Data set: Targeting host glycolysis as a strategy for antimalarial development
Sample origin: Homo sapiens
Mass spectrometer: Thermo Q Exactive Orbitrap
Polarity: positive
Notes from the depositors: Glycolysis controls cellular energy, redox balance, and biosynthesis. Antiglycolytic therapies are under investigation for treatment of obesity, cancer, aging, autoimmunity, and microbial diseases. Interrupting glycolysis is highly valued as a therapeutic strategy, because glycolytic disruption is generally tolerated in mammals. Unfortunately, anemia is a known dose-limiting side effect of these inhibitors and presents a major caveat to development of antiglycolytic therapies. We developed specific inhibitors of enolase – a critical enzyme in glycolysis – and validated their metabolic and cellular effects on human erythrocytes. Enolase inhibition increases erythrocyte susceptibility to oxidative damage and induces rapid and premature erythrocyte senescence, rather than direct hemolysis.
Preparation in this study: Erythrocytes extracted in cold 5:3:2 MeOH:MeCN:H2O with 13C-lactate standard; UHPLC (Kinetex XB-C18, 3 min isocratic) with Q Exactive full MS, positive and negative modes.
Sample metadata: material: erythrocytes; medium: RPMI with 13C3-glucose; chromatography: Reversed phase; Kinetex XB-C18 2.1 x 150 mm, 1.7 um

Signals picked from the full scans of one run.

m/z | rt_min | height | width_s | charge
79.022 | 0.07 | 1.1e8 | 7 | -
81.018 | 0.11 | 5.0e6 | 11 | -
79.022 | 0.19 | 9.6e7 | 3 | -
79.022 | 0.21 | 9.9e7 | 5 | -
79.022 | 0.30 | 9.4e7 | 4 | -
100.076 | 0.30 | 9.4e6 | 5 | -
81.018 | 0.30 | 4.6e6 | 10 | -
79.022 | 0.36 | 9.5e7 | 6 | -
74.061 | 0.47 | 1.0e7 | 9 | -
100.076 | 0.51 | 8.0e6 | 4 | -
81.018 | 0.51 | 4.2e6 | 36 | -
79.022 | 0.54 | 8.0e7 | 3 | -
149.023 | 0.62 | 6.1e6 | 23 | -
280.162 | 0.62 | 4.6e5 | 7 | -
301.141 | 0.62 | 3.9e5 | 7 | -
100.076 | 0.66 | 8.7e6 | 9 | -
79.019 | 0.66 | 1.5e6 | 5 | -
146.961 | 0.66 | 7.8e5 | 40 | -
135.946 | 0.66 | 7.3e5 | 30 | -
169.977 | 0.66 | 6.0e5 | 42 | -
100.076 | 0.72 | 8.6e6 | 5 | -
79.022 | 0.73 | 7.9e7 | 7 | -
139.988 | 0.73 | 5.6e5 | 40 | -
74.061 | 0.78 | 1.0e7 | 2 | -
79.019 | 0.78 | 1.6e6 | 7 | -
115.965 | 0.80 | 6.9e5 | 40 | -
172.977 | 0.80 | 3.4e5 | 40 | -
184.986 | 0.81 | 9.5e5 | 38 | 1
79.022 | 0.82 | 7.8e7 | 5 | -
99.513 | 0.82 | 1.4e6 | 42 | -
199.988 | 0.82 | 5.8e5 | 45 | -
111.021 | 0.83 | 6.0e5 | 41 | -
100.511 | 0.83 | 5.3e5 | 42 | -
99.532 | 0.83 | 3.2e5 | 46 | -
116.972 | 0.87 | 6.2e5 | 37 | -
176.972 | 0.88 | 9.0e5 | 42 | -
171.993 | 0.88 | 6.2e5 | 41 | -
161.970 | 0.88 | 5.6e5 | 32 | -
100.076 | 0.89 | 9.1e6 | 8 | -
158.961 | 0.89 | 4.7e6 | 34 | 1
149.024 | 0.89 | 3.6e6 | 11 | -
128.951 | 0.89 | 2.6e6 | 40 | -
186.956 | 0.89 | 1.5e6 | 44 | -
135.102 | 0.89 | 1.5e6 | 37 | 1
148.977 | 0.89 | 1.4e6 | 41 | -
107.951 | 0.89 | 4.8e5 | 37 | -
125.961 | 0.89 | 4.5e5 | 38 | -
143.959 | 0.89 | 4.3e5 | 32 | -
130.967 | 0.90 | 1.4e6 | 41 | -
79.024 | 0.90 | 6.7e5 | 9 | -
163.940 | 0.90 | 4.4e5 | 31 | -
186.981 | 0.90 | 3.9e5 | 38 | -
139.982 | 0.90 | 3.8e5 | 42 | -
74.061 | 0.91 | 1.1e7 | 10 | -
90.527 | 0.91 | 1.7e6 | 45 | -
102.034 | 0.91 | 6.6e5 | 42 | -
88.024 | 0.91 | 5.4e5 | 42 | -
113.964 | 0.93 | 2.1e6 | 40 | 1
141.959 | 0.93 | 1.0e6 | 38 | -
159.969 | 0.93 | 5.5e5 | 37 | -
131.974 | 0.93 | 4.8e5 | 40 | -
98.513 | 0.94 | 5.1e5 | 31 | -
182.985 | 0.94 | 4.7e5 | 36 | -
154.990 | 0.94 | 4.5e5 | 39 | -
83.038 | 0.96 | 6.6e5 | 3 | -
82.538 | 0.97 | 8.2e6 | 3 | -
94.546 | 0.97 | 4.0e5 | 3 | -
251.829 | 0.97 | 3.5e5 | 6 | -
79.019 | 0.99 | 1.7e6 | 13 | -
167.013 | 0.99 | 5.4e5 | 40 | -
97.992 | 0.99 | 3.6e5 | 45 | -
81.521 | 0.99 | 3.4e5 | 39 | -
110.009 | 1.00 | 1.5e7 | 3 | 1
125.987 | 1.00 | 1.9e6 | 13 | -
70.014 | 1.00 | 9.7e5 | 17 | -
143.997 | 1.00 | 8.5e5 | 35 | -
227.945 | 1.00 | 7.9e5 | 5 | 1
244.947 | 1.00 | 6.8e5 | 4 | -
84.961 | 1.00 | 6.5e5 | 5 | -
145.035 | 1.00 | 6.4e5 | 4 | -
252.163 | 1.00 | 5.4e5 | 5 | 2
168.445 | 1.00 | 5.4e5 | 5 | -
203.077 | 1.00 | 5.2e5 | 3 | -
85.089 | 1.00 | 5.1e5 | 7 | -
179.991 | 1.00 | 5.1e5 | 5 | -
250.961 | 1.00 | 4.6e5 | 5 | -
102.971 | 1.00 | 4.3e5 | 6 | -
163.045 | 1.00 | 3.5e5 | 4 | -
128.019 | 1.01 | 4.1e7 | 5 | 1
82.538 | 1.01 | 3.3e7 | 6 | 1
151.035 | 1.01 | 2.8e7 | 5 | 1
100.025 | 1.01 | 1.4e7 | 5 | 1
123.041 | 1.01 | 1.1e7 | 5 | 1
71.030 | 1.01 | 7.5e6 | 5 | -
105.004 | 1.01 | 6.6e6 | 5 | 1
242.000 | 1.01 | 6.5e6 | 3 | 1
82.015 | 1.01 | 6.3e6 | 5 | 1
129.020 | 1.01 | 5.3e6 | 5 | 1
83.537 | 1.01 | 5.3e6 | 5 | -
83.038 | 1.01 | 4.5e6 | 5 | -
73.533 | 1.01 | 3.9e6 | 5 | -
218.984 | 1.01 | 3.8e6 | 3 | 1
152.036 | 1.01 | 3.3e6 | 5 | 1
86.994 | 1.01 | 3.0e6 | 5 | -
146.030 | 1.01 | 3.0e6 | 5 | 1
118.035 | 1.01 | 2.7e6 | 5 | 1
83.040 | 1.01 | 2.2e6 | 6 | -
111.010 | 1.01 | 2.1e6 | 5 | 1
101.026 | 1.01 | 1.8e6 | 5 | 1
101.031 | 1.01 | 1.6e6 | 5 | -
223.989 | 1.01 | 1.6e6 | 3 | 1
165.007 | 1.01 | 1.6e6 | 5 | 1
265.016 | 1.01 | 1.6e6 | 3 | 1
124.041 | 1.01 | 1.4e6 | 6 | -
72.029 | 1.01 | 1.2e6 | 5 | -
71.530 | 1.01 | 1.1e6 | 5 | -
132.998 | 1.01 | 1.1e6 | 5 | 1
156.014 | 1.01 | 1.1e6 | 5 | 1
200.973 | 1.01 | 1.0e6 | 4 | 1
169.046 | 1.01 | 9.0e5 | 5 | -
188.023 | 1.01 | 8.5e5 | 5 | -
83.015 | 1.01 | 8.5e5 | 5 | -
91.543 | 1.01 | 6.8e5 | 8 | -
74.532 | 1.01 | 6.5e5 | 4 | -
89.524 | 1.01 | 6.4e5 | 5 | -
142.035 | 1.01 | 5.8e5 | 4 | -
72.082 | 1.01 | 5.7e5 | 8 | -
146.996 | 1.01 | 5.6e5 | 4 | -
77.009 | 1.01 | 5.2e5 | 5 | -
74.033 | 1.01 | 5.2e5 | 4 | -
68.983 | 1.01 | 4.9e5 | 5 | -
286.959 | 1.01 | 4.4e5 | 4 | -
93.603 | 1.01 | 4.3e5 | 7 | -
80.035 | 1.01 | 4.3e5 | 7 | -
87.994 | 1.01 | 4.3e5 | 5 | -
88.991 | 1.01 | 4.3e5 | 5 | -
84.038 | 1.01 | 3.8e5 | 5 | -
174.025 | 1.01 | 3.7e5 | 5 | -
216.951 | 1.01 | 3.6e5 | 4 | -
221.931 | 1.01 | 3.2e5 | 4 | -
71.532 | 1.01 | 3.2e5 | 5 | -
137.012 | 1.01 | 3.1e5 | 5 | -
94.046 | 1.02 | 1.3e7 | 6 | -
95.045 | 1.02 | 1.9e6 | 6 | -
141.051 | 1.02 | 1.9e6 | 6 | 1
94.546 | 1.02 | 1.4e6 | 7 | -
94.547 | 1.02 | 9.8e5 | 5 | -
164.067 | 1.02 | 5.6e5 | 5 | -
112.539 | 1.02 | 4.6e5 | 5 | -
192.062 | 1.02 | 3.5e5 | 5 | -
203.223 | 1.04 | 1.3e7 | 5 | 1
122.925 | 1.04 | 5.3e6 | 2 | -
129.139 | 1.04 | 3.9e6 | 7 | 1
147.113 | 1.04 | 2.8e6 | 6 | 1
133.097 | 1.04 | 2.4e6 | 5 | 1
116.071 | 1.04 | 2.0e6 | 6 | -
215.223 | 1.04 | 2.0e6 | 7 | 1
112.113 | 1.04 | 2.0e6 | 8 | 1
157.084 | 1.04 | 1.7e6 | 8 | 1
130.086 | 1.04 | 1.4e6 | 7 | -
271.188 | 1.04 | 8.6e5 | 15 | -
268.960 | 1.04 | 4.6e5 | 5 | -
70.066 | 1.04 | 3.5e5 | 6 | -
201.072 | 1.04 | 3.3e5 | 4 | -
146.165 | 1.05 | 1.1e7 | 7 | 1
156.077 | 1.05 | 1.8e6 | 5 | 1
122.058 | 1.05 | 5.5e5 | 11 | -
318.937 | 1.05 | 3.9e5 | 4 | -
334.911 | 1.05 | 3.9e5 | 4 | -
110.072 | 1.05 | 3.6e5 | 6 | -
288.918 | 1.06 | 1.5e6 | 5 | 1
356.906 | 1.06 | 6.3e5 | 4 | -
272.943 | 1.06 | 5.8e5 | 8 | -
204.957 | 1.06 | 5.6e5 | 5 | -
424.893 | 1.06 | 4.6e5 | 4 | -
220.931 | 1.06 | 3.4e5 | 5 | -
320.866 | 1.08 | 2.2e6 | 5 | 1
304.892 | 1.08 | 2.0e6 | 5 | 1
236.905 | 1.08 | 1.1e6 | 5 | 1
456.841 | 1.08 | 8.5e5 | 5 | 1
372.880 | 1.08 | 8.0e5 | 5 | 1
388.854 | 1.08 | 7.5e5 | 5 | 1
440.867 | 1.08 | 7.3e5 | 5 | 1
472.815 | 1.08 | 6.0e5 | 5 | 1
524.829 | 1.08 | 5.0e5 | 5 | -
508.855 | 1.08 | 3.8e5 | 5 | -
592.816 | 1.08 | 3.5e5 | 5 | -
676.777 | 1.08 | 3.3e5 | 5 | -
90.977 | 1.09 | 2.5e6 | 6 | -
173.058 | 1.09 | 1.0e6 | 11 | -
239.162 | 1.09 | 8.8e5 | 10 | 1
158.165 | 1.09 | 6.1e5 | 9 | -
301.141 | 1.09 | 5.4e5 | 10 | 1
540.803 | 1.09 | 4.2e5 | 5 | -
608.790 | 1.09 | 3.7e5 | 5 | -
317.115 | 1.10 | 1.4e6 | 8 | -
226.951 | 1.10 | 1.3e6 | 6 | -
193.035 | 1.10 | 5.8e5 | 6 | -
116.977 | 1.10 | 5.5e5 | 9 | -
233.079 | 1.10 | 4.3e5 | 12 | -
